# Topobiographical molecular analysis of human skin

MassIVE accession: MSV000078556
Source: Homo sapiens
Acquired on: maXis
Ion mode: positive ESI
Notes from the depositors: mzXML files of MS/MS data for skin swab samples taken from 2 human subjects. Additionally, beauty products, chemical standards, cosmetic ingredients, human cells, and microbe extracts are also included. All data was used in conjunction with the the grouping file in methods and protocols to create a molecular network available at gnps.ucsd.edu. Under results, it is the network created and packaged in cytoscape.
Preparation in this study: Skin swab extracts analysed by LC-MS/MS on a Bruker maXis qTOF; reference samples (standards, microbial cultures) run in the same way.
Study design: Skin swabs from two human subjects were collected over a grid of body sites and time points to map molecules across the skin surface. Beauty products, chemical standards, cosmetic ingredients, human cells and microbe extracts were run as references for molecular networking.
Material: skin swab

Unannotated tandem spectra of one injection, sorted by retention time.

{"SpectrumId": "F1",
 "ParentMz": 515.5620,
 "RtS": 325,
 "data": [[136.0680,574],[149.0517,629],[207.1309,574],[209.1559,601],[212.0237,601],[212.1367,655],[221.1166,547],[240.2828,792],[249.9775,547],[258.2778,9999],[259.2802,1147],[284.1596,547],[285.1223,574],[309.1631,547],[321.1760,547],[323.1565,738],[382.0730,574],[451.1624,629],[461.3372,683],[475.1250,683],[479.3394,874],[497.0534,574]]}

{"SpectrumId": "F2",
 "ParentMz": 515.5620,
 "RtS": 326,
 "data": [[152.0474,577],[182.0453,577],[215.9004,630],[240.2730,499],[258.2782,9999],[259.2806,2966],[261.1071,499],[294.9377,656],[300.8777,551],[302.3001,551],[321.1683,814],[323.1734,577],[337.0977,341],[351.2140,499],[425.3809,761],[441.3059,577],[459.2518,551],[473.2637,525],[478.2985,499],[513.3494,499]]}

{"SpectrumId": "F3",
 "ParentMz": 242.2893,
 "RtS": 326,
 "data": [[141.0881,5347],[149.1301,3953],[159.9633,4882],[193.0714,5347],[195.1461,4420],[209.1543,5347],[225.1886,4420],[240.2645,9999]]}

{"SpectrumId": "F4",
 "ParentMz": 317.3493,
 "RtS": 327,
 "data": [[105.0351,2511],[119.0878,1187],[123.0819,1095],[139.1536,1004],[141.1286,1141],[141.1732,1050],[149.0584,9999],[150.0629,2968],[151.0611,1004],[151.1129,1050],[155.1520,1050],[161.1285,1141],[167.0326,1050],[179.1784,1004],[218.0500,1095],[245.2216,1917],[246.2338,1050],[253.2559,1643],[263.2338,1506],[281.2457,2511],[299.1524,1232],[299.2711,1095]]}

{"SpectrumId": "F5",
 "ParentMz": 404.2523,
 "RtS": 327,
 "data": [[107.0088,1214],[107.0507,2109],[135.0794,2196],[136.0813,1011],[154.1581,607],[161.0968,1416],[191.1059,9999],[192.1103,2196],[196.1194,693],[237.1483,6733],[238.1507,2485],[247.1536,896],[301.1088,665],[305.9128,723],[318.2684,809],[323.1682,607],[334.2621,636],[344.2664,607],[347.2190,1329],[355.2196,636],[402.2268,896],[404.2545,925]]}

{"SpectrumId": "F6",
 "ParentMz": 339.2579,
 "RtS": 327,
 "data": [[106.0484,494],[141.9585,642],[144.9996,518],[177.1642,494],[180.0257,469],[202.0636,518],[202.9945,617],[213.0761,568],[214.0698,518],[228.0889,469],[229.0116,568],[251.1201,494],[265.1381,469],[283.1018,666],[307.9400,469],[313.0583,469],[336.9756,494],[337.1030,9999],[337.1564,370],[337.2441,617]]}

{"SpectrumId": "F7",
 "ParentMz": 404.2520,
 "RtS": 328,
 "data": [[107.0499,800],[135.0797,2820],[136.0837,1000],[141.1613,420],[161.0943,460],[173.1022,900],[185.0783,420],[191.1063,9999],[192.1111,1579],[193.1141,720],[213.9330,420],[237.1470,8559],[238.1523,1319],[239.1617,620],[249.1454,440],[252.1166,460],[256.2117,480],[264.2099,460],[323.1651,640],[347.2198,1000],[347.2644,440],[401.7829,500]]}

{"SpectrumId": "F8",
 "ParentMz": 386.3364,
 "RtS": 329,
 "data": [[123.1150,252],[135.0773,132],[136.0866,150],[144.1023,341],[181.1183,132],[191.1054,282],[207.2155,156],[223.2026,821],[224.2079,222],[237.1457,186],[241.2148,569],[242.2194,216],[278.0797,132],[325.2357,3464],[326.2409,755],[327.2509,629],[328.2568,186],[329.2531,162],[361.2454,162],[384.2468,162],[384.3097,9999],[384.3832,162]]}

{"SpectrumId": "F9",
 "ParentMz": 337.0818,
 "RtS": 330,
 "data": [[97.9668,2856],[126.0999,3808],[127.1155,4127],[135.1166,3175],[141.9550,3491],[230.1019,3333],[253.1088,3491],[280.2265,9999],[281.2274,7141],[283.0415,3175],[306.1492,3014],[335.1919,3014],[335.2202,6187]]}

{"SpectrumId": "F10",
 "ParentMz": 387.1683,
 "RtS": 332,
 "data": [[130.0961,1318],[173.0940,1373],[184.0735,1209],[185.0999,1264],[192.8808,1209],[201.1348,1373],[226.2309,1318],[227.1799,1154],[269.0828,1154],[305.1113,2802],[323.1273,1154],[325.2381,3791],[326.2412,1318],[327.2532,9999],[328.2579,2966],[329.2535,1264],[341.1292,2692],[342.1594,1264],[343.1691,1209],[359.1318,2143],[384.3066,2747],[385.3110,3515]]}

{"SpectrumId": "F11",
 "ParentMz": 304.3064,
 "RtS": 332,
 "data": [[106.0873,3560],[120.9517,4236],[135.0750,3389],[156.9949,5086],[161.0766,3898],[212.2322,9999],[235.9930,3221],[237.2193,3560],[254.2869,4408],[257.1482,3221],[267.2597,3560],[284.2906,3560]]}

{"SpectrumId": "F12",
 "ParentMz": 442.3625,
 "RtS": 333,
 "data": [[84.0855,5935],[107.0848,6249],[109.1022,7185],[156.9650,6874],[156.9899,6560],[185.1216,6560],[215.8828,5935],[223.1703,5935],[235.2177,6560],[258.2173,7185],[362.1033,4060],[365.3022,5935],[366.2719,5935],[375.1179,9370],[379.8730,6874],[380.1131,5310],[381.1256,6874],[383.2726,4685],[400.1228,9999],[409.0847,8120],[423.0338,4060],[440.3363,4685]]}
